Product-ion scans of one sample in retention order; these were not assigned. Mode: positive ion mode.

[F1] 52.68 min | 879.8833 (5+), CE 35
-----
790.3005	32
804.5952	23
818.5574	86
821.7261	18
826.4836	19
850.0519	69
889.5713	26
917.4771	21
927.3179	23
966.1426	18
966.9417	27
982.6260	15
996.2287	100
1015.5704	40
1016.2832	16
1024.5676	54
1053.5050	40
1056.4495	17
1072.4167	17
1095.3523	71
1101.3979	25
1139.1531	22
-----

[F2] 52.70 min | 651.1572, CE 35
-----
271.1350	100
272.2103	4
433.1408	4
475.2009	4
519.1741	69
520.2321	5
565.1216	7
-----

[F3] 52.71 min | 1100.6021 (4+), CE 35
-----
563.4735	11
824.5673	12
895.6436	12
982.6973	25
1015.7455	19
1053.6187	37
1072.2206	15
1072.8352	14
1132.8884	49
1133.5557	52
1139.4622	26
1168.3743	60
1186.0173	45
1191.9789	33
1227.0873	16
1236.0109	35
1236.6160	21
1278.6350	50
1279.2588	52
1327.9923	65
1365.7338	100
1408.5802	78
-----

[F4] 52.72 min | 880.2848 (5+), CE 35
-----
785.4402	15
790.2936	23
804.5303	22
818.5142	61
821.5272	11
824.6192	12
826.1185	17
850.0091	50
889.6881	21
917.5782	27
927.2842	21
966.6128	36
996.1137	100
1015.6250	46
1024.4214	47
1053.4080	30
1072.3209	14
1095.1276	31
1095.8839	20
1139.2365	19
1168.1328	12
1327.7998	14
-----

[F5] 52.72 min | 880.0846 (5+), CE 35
-----
549.2079	34
563.5240	18
761.8408	24
790.3594	20
804.4691	29
818.3599	65
821.4979	33
849.5886	33
850.1972	42
861.1320	30
867.4451	21
889.1991	15
966.3611	23
983.4766	16
996.1010	100
1015.4780	57
1024.3623	74
1053.0645	31
1095.3638	28
1101.1346	14
1191.6323	17
1327.7284	24
-----

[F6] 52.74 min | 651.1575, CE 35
-----
271.1273	100
272.1397	7
433.1288	4
475.2034	5
519.1929	71
520.1744	7
565.1324	7
-----

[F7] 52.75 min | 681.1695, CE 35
-----
286.1337	10
301.0851	100
463.2001	5
549.1075	53
595.1793	6
-----

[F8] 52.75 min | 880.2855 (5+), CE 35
-----
785.4645	15
790.2247	21
804.5468	33
818.4017	75
821.8138	25
824.4803	13
826.3836	15
850.0037	76
889.6125	25
917.4654	26
926.9878	14
966.5737	55
982.6733	14
996.1225	100
1015.5511	39
1024.3153	71
1053.3679	39
1094.9590	14
1095.5892	39
1138.7888	20
1191.7604	15
1327.8749	18
-----

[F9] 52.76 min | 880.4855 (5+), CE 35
-----
563.4055	19
761.8751	22
785.5225	22
790.3237	31
804.5814	29
818.6940	83
821.8177	18
850.1505	95
889.5836	32
917.6371	42
927.4327	26
966.2054	21
966.9148	43
996.2812	100
1015.8760	44
1024.3768	69
1053.3699	32
1056.4556	19
1095.2253	43
1095.9174	33
1101.3033	21
1139.1053	23
-----

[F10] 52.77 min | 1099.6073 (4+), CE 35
-----
563.4163	9
893.7058	12
980.5696	10
982.7389	27
1015.4292	34
1053.0439	29
1132.8455	100
1138.8623	27
1161.7323	28
1167.7673	45
1185.4019	31
1191.5076	43
1226.6674	19
1235.0911	15
1235.7800	24
1277.8259	52
1278.5216	54
1326.8903	30
1327.4921	43
1364.4594	48
1365.1737	53
1407.5375	85
-----

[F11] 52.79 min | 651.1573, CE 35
-----
271.1056	100
272.1314	5
433.2278	5
519.1650	71
520.1385	5
565.1332	7
-----

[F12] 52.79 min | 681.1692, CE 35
-----
286.1141	11
301.1022	100
463.1304	5
549.2255	54
595.2392	6
-----

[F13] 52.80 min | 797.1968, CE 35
-----
261.1354	5
271.0843	100
519.1346	99
549.1428	13
779.2762	5
-----

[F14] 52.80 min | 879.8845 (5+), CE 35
-----
761.9742	24
790.1770	25
804.5875	28
818.4918	67
821.7659	20
824.6219	14
850.0889	65
889.2521	15
889.9224	15
917.6119	30
927.3259	25
966.5696	54
996.2270	100
1015.6379	34
1024.1497	39
1024.8022	20
1053.5354	29
1056.5526	13
1072.6007	13
1095.4336	67
1101.3896	16
1139.3320	14
-----

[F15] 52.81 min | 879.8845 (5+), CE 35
-----
301.1519	23
549.2194	42
691.4972	16
804.2567	39
818.3912	85
849.8101	46
861.1977	45
917.3901	58
927.1103	26
966.5051	45
995.8304	85
1015.5720	100
1017.3061	16
1023.8742	39
1053.2566	15
1055.9701	14
1072.3784	15
1095.1593	58
1095.8058	19
1101.0674	17
1138.8735	27
1327.3704	18
-----

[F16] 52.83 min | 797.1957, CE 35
-----
261.1670	5
271.1187	100
519.1855	97
549.2181	16
779.3276	4
-----

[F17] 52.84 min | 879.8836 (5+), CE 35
-----
301.0897	18
549.2097	43
804.4520	43
818.2847	72
821.4901	20
826.0404	17
849.8206	81
861.3557	32
917.3743	34
926.9428	25
966.5051	27
982.6126	18
995.8019	100
1015.2862	40
1023.8189	41
1024.4563	18
1053.1741	42
1095.0277	44
1095.8965	19
1101.2119	22
1138.8904	26
1167.9612	42
-----

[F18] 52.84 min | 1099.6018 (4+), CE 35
-----
808.8296	14
818.4077	17
893.5271	14
917.6019	11
966.4550	21
980.6249	25
988.2632	12
1015.6348	21
1053.0490	55
1072.5283	27
1132.7548	100
1138.8273	40
1167.8876	48
1185.3718	21
1191.6356	38
1235.5471	45
1277.8832	59
1278.6724	27
1326.9525	37
1364.7010	95
1365.7063	10
1407.5582	82
-----

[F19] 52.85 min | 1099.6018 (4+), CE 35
-----
563.5015	11
824.5641	11
895.6495	15
982.7151	21
1016.2361	12
1053.6501	45
1072.7791	32
1132.7412	11
1133.3555	86
1139.1667	26
1167.7847	11
1168.4431	68
1185.8812	35
1191.9567	35
1227.1423	17
1236.5039	52
1278.5161	15
1279.1294	78
1328.1525	58
1365.1992	11
1365.8993	100
1408.5839	73
-----

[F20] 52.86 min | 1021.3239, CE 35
-----
519.2049	38
561.2793	5
727.1923	5
813.3154	7
939.3245	14
957.2219	19
975.2600	100
-----

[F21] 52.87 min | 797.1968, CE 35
-----
261.1581	5
271.1002	100
519.1271	88
549.1760	15
778.3369	4
-----

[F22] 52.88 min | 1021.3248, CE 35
-----
519.2410	36
709.2668	4
727.3297	5
813.0223	9
939.2750	21
957.2760	24
975.1841	100
-----

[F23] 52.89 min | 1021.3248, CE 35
-----
519.2469	36
709.1391	4
727.2513	6
813.1550	5
939.2537	20
957.3391	20
975.1953	100
976.2563	13
-----

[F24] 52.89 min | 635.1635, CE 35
-----
255.0841	100
417.1523	5
487.3712	5
503.1693	94
549.2154	6
598.3134	9
616.3154	27
617.3714	8
-----

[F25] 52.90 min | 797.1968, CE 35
-----
261.1891	5
271.0735	100
272.1070	10
519.1249	92
520.1778	16
549.1711	19
550.2806	4
779.2464	5
-----

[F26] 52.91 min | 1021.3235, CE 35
-----
519.2115	37
561.0205	5
709.3342	4
813.2291	8
939.2590	24
957.2571	19
975.1685	100
-----

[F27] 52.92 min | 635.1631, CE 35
-----
255.1476	100
417.2216	5
503.1428	97
549.0757	4
598.3843	5
616.3495	13
617.3630	6
-----

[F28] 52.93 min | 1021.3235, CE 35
-----
519.2305	34
727.3120	5
813.2552	6
939.2457	18
957.2219	18
975.1826	100
976.2751	7
-----

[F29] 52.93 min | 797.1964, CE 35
-----
261.2092	5
271.0721	100
272.0983	12
519.1099	98
520.1108	20
549.1494	20
550.1749	4
779.2291	5
-----

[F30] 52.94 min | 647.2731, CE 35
-----
466.4854	5
520.7256	5
524.1675	6
561.4384	10
571.4612	6
585.3952	38
597.3089	7
602.5474	9
603.3376	64
611.5153	9
617.8010	4
628.5633	32
629.3207	100
-----

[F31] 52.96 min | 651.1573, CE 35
-----
271.1201	100
433.2191	5
519.1568	63
565.1789	6
-----

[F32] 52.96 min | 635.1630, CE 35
-----
255.0840	100
417.1698	6
503.1125	93
616.3453	7
-----

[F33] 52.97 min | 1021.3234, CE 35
-----
519.1553	29
727.2597	6
813.2838	7
939.3258	20
957.3517	21
975.1959	100
976.2351	11
-----

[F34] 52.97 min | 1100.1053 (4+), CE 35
-----
563.4712	11
691.4578	10
824.5647	13
895.6389	13
982.6082	24
1015.2102	10
1015.8201	11
1053.2109	41
1072.2812	21
1132.9578	93
1139.0046	25
1162.1306	13
1167.9624	67
1185.6737	47
1191.6029	41
1226.7620	12
1227.4285	9
1235.9659	56
1278.5667	100
1327.6527	54
1365.3130	86
1408.0062	85
-----

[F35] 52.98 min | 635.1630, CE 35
-----
255.0971	97
256.2015	12
417.1300	5
503.1813	100
504.1937	19
549.0812	5
-----

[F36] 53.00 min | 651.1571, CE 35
-----
271.1136	100
433.2243	5
519.1539	65
565.1032	6
-----

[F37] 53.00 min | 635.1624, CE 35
-----
255.1318	93
417.2021	4
503.1673	100
504.1605	5
549.0704	4
-----

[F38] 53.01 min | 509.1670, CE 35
-----
227.2009	13
309.3433	17
315.0342	12
344.9918	20
356.0464	35
378.0698	20
412.4243	13
413.2919	12
423.4614	15
435.2285	21
447.3237	12
448.1476	19
450.0066	44
453.1292	27
462.9435	15
465.4366	100
473.2978	42
477.1064	13
481.4254	15
491.3322	57
492.3727	20
-----

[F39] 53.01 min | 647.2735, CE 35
-----
345.2358	5
422.7899	5
469.2122	5
492.2473	6
524.3023	15
554.9355	6
561.4338	12
585.3527	58
597.4840	13
602.7845	13
603.4051	63
606.1594	5
610.5151	5
611.3499	14
614.6030	5
615.3464	19
625.4382	5
627.5328	6
628.2365	18
629.3631	100
630.2559	5
631.3011	7
-----

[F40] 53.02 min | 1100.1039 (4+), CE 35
-----
691.4762	13
824.4819	14
895.6575	14
982.5874	27
1015.4592	14
1053.2366	55
1072.1880	28
1132.8767	100
1139.0037	41
1161.8110	13
1167.9781	77
1185.6361	62
1191.6018	30
1226.7540	14
1236.0903	73
1278.1050	27
1278.8125	79
1327.6135	38
1364.9662	56
1365.5795	59
1407.7023	39
1408.3281	39
-----

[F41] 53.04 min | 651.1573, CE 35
-----
271.0991	100
433.2360	5
519.1544	63
565.1558	6
-----

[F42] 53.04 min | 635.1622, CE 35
-----
255.0929	100
256.1205	12
503.1823	94
504.2641	20
549.0922	5
-----

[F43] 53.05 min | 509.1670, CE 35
-----
243.0610	48
261.2479	83
267.0787	8
291.3442	5
328.2501	11
341.3592	5
375.2546	8
387.0184	5
419.0757	15
420.8940	8
440.8035	22
447.0340	9
463.0475	42
464.2430	9
465.4379	30
473.2480	46
476.4581	7
478.3042	16
479.0132	13
481.1548	6
491.4167	100
499.7792	12
-----

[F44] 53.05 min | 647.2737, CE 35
-----
355.0923	4
399.2706	6
479.8101	5
561.2251	16
585.3239	42
597.5162	8
601.2526	5
602.2277	12
603.2022	57
611.4820	9
614.3033	7
615.2886	7
623.8353	6
628.6675	29
629.4651	100
-----

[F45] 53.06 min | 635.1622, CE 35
-----
255.1223	100
256.1351	89
257.0761	30
301.2201	5
417.2044	5
418.1431	7
419.1438	5
503.1735	35
504.1822	100
505.2338	100
550.2352	6
551.2476	4
-----

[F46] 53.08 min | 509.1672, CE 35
-----
162.9394	4
177.9194	6
204.0211	5
243.2106	80
261.1959	71
287.1814	5
303.3649	11
305.0947	5
402.4464	5
425.4262	7
447.1086	7
449.2504	5
450.2731	6
455.0929	6
465.2980	28
467.1077	8
473.1925	22
477.5804	9
491.2860	100
-----

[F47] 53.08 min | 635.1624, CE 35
-----
255.0413	98
256.0865	83
257.0934	40
301.1938	6
419.1706	5
461.3586	5
503.1697	31
504.2497	100
505.1830	88
550.1846	4
551.1860	4
619.2747	4
-----

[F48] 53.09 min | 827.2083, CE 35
-----
286.1915	7
301.1927	51
463.1967	8
549.1935	100
579.2508	6
681.2998	4
-----

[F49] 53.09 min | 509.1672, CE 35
-----
243.0988	39
244.2103	38
254.2243	16
261.3223	21
262.1985	57
329.1944	17
342.1278	29
345.1544	31
346.9603	27
415.0789	11
446.3325	11
450.3057	27
463.2224	14
465.9691	29
467.8754	16
474.3173	82
476.1478	11
478.2363	36
491.3383	27
492.1141	100
493.4189	12
501.0076	32
-----

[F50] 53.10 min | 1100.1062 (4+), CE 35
-----
563.5289	11
895.6342	14
966.2147	12
982.6985	19
1015.4077	17
1053.2091	45
1072.1958	35
1133.0066	97
1139.0375	30
1161.9514	14
1168.0161	71
1185.4202	28
1186.1927	21
1191.7178	47
1226.6873	12
1236.0204	60
1278.0083	13
1278.6660	95
1327.6591	57
1365.0234	46
1365.6925	100
1408.0605	79
-----

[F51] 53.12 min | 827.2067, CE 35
-----
286.1778	6
301.1227	61
463.1048	7
519.2076	4
549.1560	100
579.1630	5
681.1609	5
741.1835	4
-----

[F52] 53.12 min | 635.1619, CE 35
-----
255.0849	96
256.0981	84
257.0242	36
301.1774	5
419.0873	4
461.3535	5
503.3295	44
504.2076	100
505.2173	94
551.2397	6
618.2891	4
-----

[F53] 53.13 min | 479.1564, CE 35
-----
249.9214	5
317.1829	44
320.2243	15
324.3410	5
325.0673	6
331.2789	100
345.2117	5
347.0988	24
351.3900	5
361.1569	7
374.3577	10
404.4414	5
405.2731	5
417.1598	9
433.2726	11
434.1467	29
435.2617	25
447.4470	4
449.0716	41
460.2858	17
461.2761	15
469.9101	9
-----

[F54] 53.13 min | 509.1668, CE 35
-----
212.9779	9
231.2505	20
244.1467	22
271.7007	10
280.1910	7
310.1775	7
342.0486	12
345.0905	19
362.2908	10
399.1863	16
419.3886	14
447.4324	14
454.3050	14
463.4682	16
465.4277	14
466.1863	32
467.5108	15
474.0755	55
478.1175	13
479.1078	9
492.2532	100
500.4352	16
-----

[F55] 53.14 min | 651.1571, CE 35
-----
271.0718	100
272.1335	80
273.0801	25
434.1363	5
435.2798	7
476.1431	4
519.1489	23
520.1636	73
521.1173	52
566.1028	8
567.2141	7
634.2211	4
635.3123	5
-----

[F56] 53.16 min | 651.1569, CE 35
-----
271.1290	100
272.1331	7
433.1514	5
519.1789	68
520.1755	7
565.1109	7
-----

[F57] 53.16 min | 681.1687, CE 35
-----
286.1588	9
301.1197	100
463.1888	5
505.1990	4
549.2396	53
595.2032	8
-----

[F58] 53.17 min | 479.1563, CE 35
-----
253.3035	10
317.2614	24
331.2999	100
347.0344	35
364.3251	8
393.1958	7
397.0949	7
405.3842	9
407.3183	6
417.1199	17
421.4849	16
432.4292	7
433.4173	13
434.3979	63
435.3225	77
443.2751	8
449.3242	80
451.3880	10
455.3114	9
459.6967	9
461.1610	45
470.0515	7
-----

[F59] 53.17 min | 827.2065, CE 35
-----
286.2099	6
301.0880	60
463.0971	6
519.2451	5
549.2084	100
579.2051	7
-----

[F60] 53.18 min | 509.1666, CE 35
-----
190.1514	20
244.2028	48
261.2630	59
262.2148	25
272.2699	18
309.2057	20
329.3901	15
342.0122	78
343.2748	29
345.2691	23
347.1461	20
362.3196	84
385.6949	15
437.7401	27
446.1434	17
464.4091	75
465.2343	46
466.0522	41
474.3095	100
478.2206	31
491.3862	94
492.3504	94
-----

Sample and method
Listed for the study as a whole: Petroselinum crispum, blank sample
Acquired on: LTQ-FT (Thermo Fisher Scientific)
Sample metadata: tissue: shoot; treatment: cultivation shelf grown, 34S labeled; cultivar: Paramount; organism: Petroselinum crispum
Dataset: LC-MS analysis of parsley
Repository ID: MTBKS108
